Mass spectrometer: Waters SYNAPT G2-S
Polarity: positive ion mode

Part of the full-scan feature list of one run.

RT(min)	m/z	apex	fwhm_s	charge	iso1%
17.32	424.971	2.3e2	11	-	-
17.32	482.953	2.2e2	17	-	-
17.32	149.025	2.2e2	6	-	-
17.32	280.979	2.1e2	24	-	-
17.32	303.016	1.7e2	13	-	-
17.32	443.029	1.7e2	12	-	-
17.32	243.961	1.3e2	9	-	-
17.33	449.022	4.4e2	13	-	-
17.33	751.241	3.0e2	14	-	-
17.33	233.079	2.3e2	18	-	-
17.33	346.311	2.0e2	14	-	-
17.33	688.193	1.8e2	9	-	-
17.33	486.986	1.4e2	12	-	-
17.33	396.905	1.4e2	9	-	-
17.35	229.004	3.9e2	33	-	-
17.35	482.972	3.0e2	20	-	-
17.35	360.948	2.8e2	6	-	-
17.35	358.957	1.8e2	15	-	-
17.35	201.070	1.4e2	7	-	-
17.37	282.999	4.7e2	28	-	-
17.37	451.020	2.7e2	8	-	-
17.37	376.355	2.4e2	12	-	-
17.37	310.009	2.3e2	11	-	-
17.37	706.126	1.8e2	8	-	-
17.37	427.022	1.7e2	21	-	-
17.37	440.959	1.3e2	14	-	-
17.38	779.141	3.9e2	8	-	-
17.38	439.172	3.7e2	23	-	-
17.38	226.024	2.7e2	25	-	-
17.38	520.957	2.3e2	10	-	-
17.38	782.149	1.8e2	43	-	-
17.38	291.072	1.6e2	14	-	-
17.38	438.958	1.5e2	23	-	-
17.38	281.052	1.5e2	11	-	-
17.38	466.988	1.4e2	10	-	-
17.38	542.981	1.3e2	16	-	-
17.40	504.977	3.1e2	20	-	-
17.40	229.012	2.2e2	19	-	-
17.40	468.022	2.0e2	37	-	-
17.40	585.354	1.6e2	10	-	-
17.40	359.240	1.5e2	23	-	-
17.42	465.998	4.9e2	52	-	-
17.42	693.175	3.2e2	29	-	-
17.42	303.052	2.7e2	3	-	-
17.42	518.943	2.7e2	13	-	-
17.42	269.034	2.5e2	35	-	-
17.42	450.021	2.4e2	11	-	-
17.42	385.995	2.4e2	29	-	-
17.42	438.916	2.0e2	15	-	-
17.42	780.158	2.0e2	11	-	-
17.42	326.009	2.0e2	26	-	-
17.42	310.012	1.7e2	30	-	-
17.42	148.086	1.5e2	18	-	-
17.44	422.955	3.2e2	9	-	-
17.44	264.986	2.3e2	9	-	-
17.44	421.970	2.2e2	23	-	-
17.44	400.954	2.1e2	40	-	-
17.44	538.159	1.8e2	12	-	-
17.44	460.944	1.5e2	24	-	-
17.44	112.112	1.4e2	9	-	-
17.44	453.019	1.3e2	7	-	-
17.45	496.948	3.6e2	12	-	-
17.45	551.629	2.9e2	39	-	-
17.45	173.079	2.1e2	18	-	-
17.45	506.974	1.8e2	14	-	-
17.45	383.016	1.7e2	8	-	-
17.45	233.076	1.7e2	13	-	-
17.45	406.957	1.5e2	8	-	-
17.45	845.696	1.4e2	16	-	-
17.45	209.154	1.3e2	12	-	-
17.47	449.024	4.6e2	11	-	-
17.47	406.991	4.0e2	8	-	-
17.47	123.040	3.2e2	31	-	-
17.47	467.019	3.1e2	15	-	-
17.47	161.041	2.6e2	59	-	-
17.47	639.276	2.4e2	13	-	-
17.47	438.938	1.9e2	17	-	-
17.47	487.497	1.9e2	13	-	-
17.47	399.249	1.8e2	11	-	-
17.50	731.128	4.8e2	10	-	-
17.50	200.973	3.4e2	13	-	-
17.50	481.974	3.4e2	26	-	-
17.50	345.071	2.9e2	10	-	-
17.50	420.956	2.7e2	7	-	-
17.50	201.009	2.6e2	29	-	-
17.50	423.968	2.2e2	8	-	-
17.50	344.979	2.2e2	8	-	-
17.50	466.008	1.8e2	11	-	-
17.50	165.113	1.7e2	9	-	-
17.50	498.932	1.7e2	10	-	-
17.50	511.023	1.7e2	13	-	-
17.52	779.148	4.5e2	25	1	79
17.52	400.967	3.3e2	19	-	-
17.52	422.979	3.2e2	26	-	-
17.52	187.126	2.6e2	27	-	-
17.52	518.934	2.4e2	10	-	-
17.52	139.122	2.0e2	28	-	-
17.52	284.000	1.8e2	35	-	-
17.53	214.954	4.0e2	6	-	-
17.53	687.197	3.9e2	16	-	-
17.53	285.012	3.3e2	17	-	-
17.53	570.593	2.1e2	31	-	-
17.53	427.051	1.8e2	25	-	-
17.55	760.209	4.1e2	12	-	-
17.55	799.243	2.0e2	17	-	-
17.57	376.931	3.0e2	25	-	-
17.57	537.162	2.4e2	29	-	-
17.57	406.958	1.9e2	8	-	-
17.57	626.957	1.4e2	15	-	-
17.58	244.979	4.5e2	9	-	-
17.58	325.014	4.5e2	12	-	-
17.58	422.962	4.1e2	8	-	-
17.58	422.987	3.6e2	7	-	-
17.58	230.139	3.4e2	29	-	-
17.58	526.006	3.4e2	31	-	-
17.58	149.024	3.0e2	10	-	-
17.58	536.161	3.0e2	59	-	-
17.58	298.976	2.7e2	19	-	-
17.58	406.985	2.3e2	9	-	-
17.58	430.240	1.8e2	6	-	-
17.58	706.133	1.8e2	27	1	70
17.58	438.910	1.6e2	6	-	-
17.58	498.950	1.4e2	14	-	-
17.58	100.980	1.4e2	6	-	-
17.60	244.025	3.7e2	8	-	-
17.60	102.009	3.4e2	71	-	-
17.60	406.999	2.1e2	13	-	-
17.60	158.996	1.6e2	17	-	-
17.60	368.422	1.4e2	32	-	-
17.60	444.031	1.4e2	9	-	-
17.62	280.949	4.2e2	45	-	-
17.62	101.019	3.6e2	37	-	-
17.62	781.152	3.4e2	14	-	-
17.62	141.988	2.7e2	6	-	-
17.62	351.098	2.3e2	38	-	-
17.62	438.932	2.3e2	16	-	-
17.62	282.012	2.2e2	17	-	-
17.62	800.247	1.7e2	10	-	-
17.62	230.248	1.6e2	16	-	-
17.62	380.947	1.4e2	11	-	-
17.64	550.626	4.7e2	46	-	-
17.64	279.953	4.1e2	6	-	-
17.64	143.018	3.9e2	25	-	-
17.64	562.976	3.4e2	17	-	-
17.64	327.007	3.2e2	28	-	-
17.64	451.021	3.2e2	14	-	-
17.64	294.928	3.0e2	25	-	-
17.64	638.962	2.8e2	28	-	-
17.64	469.018	2.4e2	58	-	-
17.64	339.968	2.3e2	9	-	-
17.64	486.989	2.0e2	34	-	-
17.64	505.977	1.8e2	8	-	-
17.64	624.983	1.3e2	7	-	-
17.65	527.005	3.7e2	25	1	43
17.65	342.984	3.7e2	25	-	-
17.65	705.127	2.6e2	7	-	-
17.65	467.021	2.4e2	24	-	-
17.65	504.978	2.0e2	10	-	-
17.65	296.954	1.6e2	6	-	-
17.65	783.142	1.4e2	14	-	-
17.67	325.009	4.6e2	26	-	-
17.67	684.186	3.6e2	13	-	-
17.67	578.953	3.4e2	12	-	-
17.67	370.021	3.0e2	7	-	-
17.67	625.316	2.4e2	23	-	-
17.67	384.977	1.6e2	10	-	-
17.67	200.988	1.6e2	7	-	-
17.67	148.087	1.4e2	5	-	-
17.69	450.024	2.2e2	19	-	-
17.69	607.008	1.8e2	10	-	-
17.69	522.957	1.7e2	4	-	-
17.69	438.944	1.4e2	10	-	-
17.70	111.092	4.4e2	9	-	-
17.70	562.980	3.2e2	7	1	53
17.70	385.999	2.7e2	12	-	-
17.70	482.993	2.4e2	11	-	-
17.70	547.000	2.2e2	39	-	-
17.70	424.973	2.0e2	7	-	-
17.70	281.089	1.5e2	10	-	-
17.72	324.990	4.9e2	9	-	-
17.72	422.977	3.4e2	9	-	-
17.72	259.999	3.2e2	8	-	-
17.72	226.180	2.7e2	24	-	-
17.72	752.241	2.4e2	10	-	-
17.72	498.940	1.5e2	9	-	-
17.72	426.984	1.4e2	9	-	-
17.74	731.138	4.0e2	11	-	-
17.74	356.961	2.6e2	8	-	-
17.74	341.987	2.2e2	36	-	-
17.74	622.986	2.2e2	19	-	-
17.74	443.029	2.1e2	44	-	-
17.74	286.338	2.0e2	7	-	-
17.74	518.935	1.8e2	7	-	-
17.74	762.228	1.3e2	7	-	-
17.77	422.935	2.9e2	19	-	-
17.77	497.954	2.2e2	13	-	-
17.77	124.037	2.0e2	14	-	-
17.77	594.931	2.0e2	20	-	-
17.78	244.979	4.9e2	11	-	-
17.78	241.271	3.9e2	15	-	-
